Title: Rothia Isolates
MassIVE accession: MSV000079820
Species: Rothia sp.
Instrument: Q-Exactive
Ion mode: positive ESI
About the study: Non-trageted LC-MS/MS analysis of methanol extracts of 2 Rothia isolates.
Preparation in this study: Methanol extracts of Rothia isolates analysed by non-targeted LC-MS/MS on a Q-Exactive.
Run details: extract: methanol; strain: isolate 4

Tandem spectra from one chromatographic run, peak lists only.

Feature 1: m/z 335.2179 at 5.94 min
++++ (> 60 %): 90.9781
+++ (25–60 %): 81.0713 109.1023 158.9659 289.2171 151.0986 319.2303 268.1187 89.0608 291.1609

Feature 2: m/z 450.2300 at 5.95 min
++++ (> 60 %): 155.0701 433.2064
+++ (25–60 %): 434.2120
++ (5–25 %): 173.0816 389.1880 217.1097 156.0751 95.0865 111.0450
+ (≤ 5 %): 83.0502

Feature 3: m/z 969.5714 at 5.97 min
++++ (> 60 %): 901.5845 902.5875
++ (5–25 %): 903.5909 645.3433

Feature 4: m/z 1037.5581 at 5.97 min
++++ (> 60 %): 901.5852 902.5878
++ (5–25 %): 903.5947

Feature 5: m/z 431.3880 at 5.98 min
++++ (> 60 %): 431.3904
++ (5–25 %): 87.0455 226.9548 90.9782 155.0715 158.9652
+ (≤ 5 %): 95.0867 387.3315 101.0610 173.0822

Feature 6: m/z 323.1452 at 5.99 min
++++ (> 60 %): 323.1464
++ (5–25 %): 251.1251
+ (≤ 5 %): 172.0982 90.9777 217.1103 305.2514 87.0452 85.0659 113.0605 149.1335

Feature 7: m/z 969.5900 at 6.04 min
++++ (> 60 %): 901.5850 902.5867
++ (5–25 %): 903.5926 645.3576

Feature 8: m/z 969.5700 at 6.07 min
++++ (> 60 %): 901.5847 902.5881
++ (5–25 %): 903.5908
+ (≤ 5 %): 645.3605

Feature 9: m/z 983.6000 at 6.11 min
++++ (> 60 %): 915.6013 916.6038
++ (5–25 %): 917.6241

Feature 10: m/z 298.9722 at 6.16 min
++++ (> 60 %): 162.9976
++ (5–25 %): 90.9771 135.0028 113.0599 184.8890 230.9887
+ (≤ 5 %): 259.1308

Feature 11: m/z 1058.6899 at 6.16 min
++++ (> 60 %): 369.2629 387.2741
+++ (25–60 %): 145.0517 95.0858 127.0407 97.0298 85.0299 81.0349 81.0711 109.0301

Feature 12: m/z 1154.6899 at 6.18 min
++++ (> 60 %): 343.2223 172.1355 144.1038
+++ (25–60 %): 172.0993 200.1281
++ (5–25 %): 272.1539 344.2322 371.2244 325.2153 154.1241

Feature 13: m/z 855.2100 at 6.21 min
++++ (> 60 %): 855.2055
++ (5–25 %): 91.0587 301.0645
+ (≤ 5 %): 358.0710 357.0697 434.9575 608.4274 287.0083 361.0293 226.9545

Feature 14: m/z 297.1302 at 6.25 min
++++ (> 60 %): 297.1304
+++ (25–60 %): 162.9976
++ (5–25 %): 95.0870 87.0455 173.1025 172.0989 251.1293 90.9778 184.8908
+ (≤ 5 %): 279.2341

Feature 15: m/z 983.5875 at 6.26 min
++++ (> 60 %): 915.6003 916.6039
++ (5–25 %): 917.6091 645.3443
+ (≤ 5 %): 937.5881

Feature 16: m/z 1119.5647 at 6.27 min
++++ (> 60 %): 915.5999
+++ (25–60 %): 916.6007
++ (5–25 %): 90.9771 158.9663 938.6064 645.3600 917.6257 937.5887 104.9933

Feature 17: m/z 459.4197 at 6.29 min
++++ (> 60 %): 459.4204
++ (5–25 %): 87.0452
+ (≤ 5 %): 109.1021 95.0863 255.0587 267.1384 84.0487 200.2346

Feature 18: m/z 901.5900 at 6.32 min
++++ (> 60 %): 901.5837
++ (5–25 %): 226.9545
+ (≤ 5 %): 512.5831 561.9337 313.1441 123.0231

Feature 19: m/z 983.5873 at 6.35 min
++++ (> 60 %): 915.6006 916.6039
++ (5–25 %): 917.6088 645.3410

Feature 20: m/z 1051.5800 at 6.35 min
++++ (> 60 %): 915.6002 916.6033
++ (5–25 %): 917.6298

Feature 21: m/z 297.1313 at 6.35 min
++++ (> 60 %): 297.1302 162.9977
++ (5–25 %): 90.9771 135.0029 184.8887 87.0454 161.0206 231.1007 230.9883
+ (≤ 5 %): 173.1023

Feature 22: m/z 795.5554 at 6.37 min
++++ (> 60 %): 795.5507
++ (5–25 %): 694.5216 411.2572 676.5034 695.5177
+ (≤ 5 %): 456.2814 357.2418 380.6692 139.8748 379.9012

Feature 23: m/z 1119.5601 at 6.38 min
++++ (> 60 %): 915.6022
+++ (25–60 %): 916.5997
++ (5–25 %): 158.9657 90.9777 226.9543 645.3493 938.5992 731.8093 400.7316 632.1416

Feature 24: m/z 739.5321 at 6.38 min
++++ (> 60 %): 739.5319
++ (5–25 %): 90.9780 226.9536 158.9659 80.0110

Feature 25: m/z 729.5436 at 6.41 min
++++ (> 60 %): 256.2632
+++ (25–60 %): 114.0373 160.0426 313.2729 312.2406 122.0285 95.0870 358.2469 340.2357
++ (5–25 %): 76.0229

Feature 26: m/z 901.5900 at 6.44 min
++++ (> 60 %): 901.5851
++ (5–25 %): 226.9543 90.9779
+ (≤ 5 %): 682.9536 276.3224 151.8279 315.8118 208.0243

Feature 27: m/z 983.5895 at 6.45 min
++++ (> 60 %): 915.6008 916.6049
++ (5–25 %): 917.6205

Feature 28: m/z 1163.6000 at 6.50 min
++++ (> 60 %): 1163.6078
+ (≤ 5 %): 591.0787 312.2356 572.3833 649.8188 510.5682

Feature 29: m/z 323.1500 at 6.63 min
++++ (> 60 %): 323.1462
++ (5–25 %): 251.1252 90.9772
+ (≤ 5 %): 172.0993 189.0161 255.0621 252.1307 189.0509 186.1137 87.0451

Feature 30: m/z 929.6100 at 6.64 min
++++ (> 60 %): 929.6161
+ (≤ 5 %): 767.5706 226.9546 158.9651 413.7074 90.9776
